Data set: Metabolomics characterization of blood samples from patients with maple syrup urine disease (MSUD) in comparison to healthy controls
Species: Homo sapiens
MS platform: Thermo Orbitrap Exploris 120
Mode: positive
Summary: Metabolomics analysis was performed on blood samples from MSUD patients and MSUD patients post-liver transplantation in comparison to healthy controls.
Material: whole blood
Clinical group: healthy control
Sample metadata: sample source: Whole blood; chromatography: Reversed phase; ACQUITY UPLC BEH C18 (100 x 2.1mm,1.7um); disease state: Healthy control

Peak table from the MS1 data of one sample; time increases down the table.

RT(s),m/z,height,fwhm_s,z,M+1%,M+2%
49,337.0638,7.0e5,3,-,-,-
49,615.0137,6.0e5,4,1,20,-
49,193.0019,5.4e5,4,-,-,-
49,269.1244,4.0e5,2,-,-,-
49,239.0200,3.6e5,2,-,-,-
49,452.1332,2.9e5,2,-,-,-
49,689.0506,2.5e5,4,-,-,-
49,776.0841,2.5e5,2,1,30,-
49,219.1339,2.4e5,2,-,-,-
49,248.0065,2.1e5,2,-,-,-
49,695.0601,2.1e5,4,-,-,-
49,368.0274,2.1e5,2,-,-,-
49,156.0767,2.0e5,2,-,-,-
49,293.1333,1.7e5,2,-,-,-
49,573.0024,1.7e5,3,-,-,-
49,350.1016,1.6e5,4,-,-,-
49,308.0528,1.5e5,2,-,-,-
49,248.0254,1.4e5,3,-,-,-
49,590.0899,1.4e5,4,-,-,-
49,332.1450,1.4e5,2,-,-,-
49,461.9876,1.3e5,4,-,-,-
49,97.0289,1.3e5,4,-,-,-
49,478.2031,1.3e5,1,-,-,-
49,495.0059,1.3e5,2,-,-,-
49,278.1234,1.2e5,2,-,-,-
49,829.2825,1.1e5,2,-,-,-
50,185.0305,1.4e6,3,1,8,-
50,350.0515,8.6e5,4,-,-,-
50,174.9913,6.6e5,3,-,-,-
50,158.1175,5.3e5,2,-,-,-
50,77.4562,5.1e5,2,-,-,-
50,555.0297,3.2e5,3,-,-,-
50,87.2640,2.3e5,2,-,-,-
50,719.0844,2.2e5,2,1,35,-
50,276.0830,1.7e5,2,-,-,-
50,173.0920,1.4e5,3,-,-,-
50,237.0282,1.2e5,2,-,-,-
50,192.1593,1.2e6,3,1,13,-
50,233.0669,6.7e5,4,-,-,-
50,177.0243,3.5e5,4,-,-,-
50,128.0231,3.2e5,2,-,-,-
50,103.5207,3.1e5,2,-,-,-
50,142.0247,2.8e5,3,-,-,-
50,86.0966,2.6e5,2,-,-,-
50,270.9985,2.6e5,4,-,-,-
50,320.0908,1.8e5,5,-,-,-
50,164.0375,1.8e5,2,-,-,-
50,571.0022,1.5e5,3,-,-,-
50,293.0770,1.5e5,2,-,-,-
50,282.0918,1.5e5,2,-,-,-
50,187.9850,1.5e5,2,-,-,-
50,392.1300,1.2e5,3,-,-,-
50,278.0183,1.2e5,2,-,-,-
50,371.0362,1.4e6,4,1,15,-
50,694.0567,7.4e5,4,-,-,-
50,170.0326,6.7e5,4,-,-,-
50,405.0114,2.1e5,4,-,-,-
50,735.0489,1.8e5,2,-,-,-
50,159.0138,1.8e5,4,-,-,-
50,219.0175,1.2e5,2,-,-,-
50,686.1488,4.6e5,3,1,31,-
50,98.9843,4.3e5,3,-,-,-
50,339.0991,1.4e5,2,-,-,-
50,85.0283,1.4e5,2,-,-,-
50,539.0521,1.2e5,3,-,-,-
50,360.0837,1.1e5,2,-,-,-
51,233.9820,3.5e5,3,-,-,-
51,191.0175,1.4e5,3,-,-,-
51,519.0527,1.3e5,3,-,-,-
51,222.0567,1.2e5,2,-,-,-
51,251.9927,1.2e5,2,-,-,-
51,102.0915,1.1e5,3,-,-,-
51,433.0068,1.1e5,4,-,-,-
51,205.1201,4.0e5,3,-,-,-
51,650.9465,2.3e5,3,-,-,-
51,425.2143,1.4e5,3,-,-,-
51,188.0230,1.3e5,4,-,-,-
51,221.0589,1.2e6,3,2,18,-
51,146.0270,1.0e6,1,-,-,-
51,441.1106,5.0e5,3,1,20,-
51,223.5227,4.7e5,4,-,-,-
51,514.0376,3.1e5,3,-,-,-
51,205.0287,1.6e5,3,-,-,-
51,94.5152,1.4e5,3,-,-,-
51,288.9485,1.3e5,2,-,-,-
51,142.0862,4.6e5,4,-,-,-
51,103.5206,3.4e5,2,-,-,-
51,169.0606,1.6e5,2,-,-,-
51,207.9663,1.5e5,4,-,-,-
51,252.9879,1.5e5,3,-,-,-
52,199.0825,3.7e5,4,-,-,-
52,124.0524,3.1e5,3,-,-,-
52,181.0719,3.0e5,4,-,-,-
52,115.0285,2.4e5,4,-,-,-
52,409.9097,2.4e5,4,-,-,-
52,87.2640,1.3e5,1,-,-,-
52,663.1274,1.0e5,4,-,-,-
52,293.0892,6.3e5,2,-,-,-
52,306.0936,5.6e5,2,-,-,-
52,498.1053,5.0e5,1,-,-,-
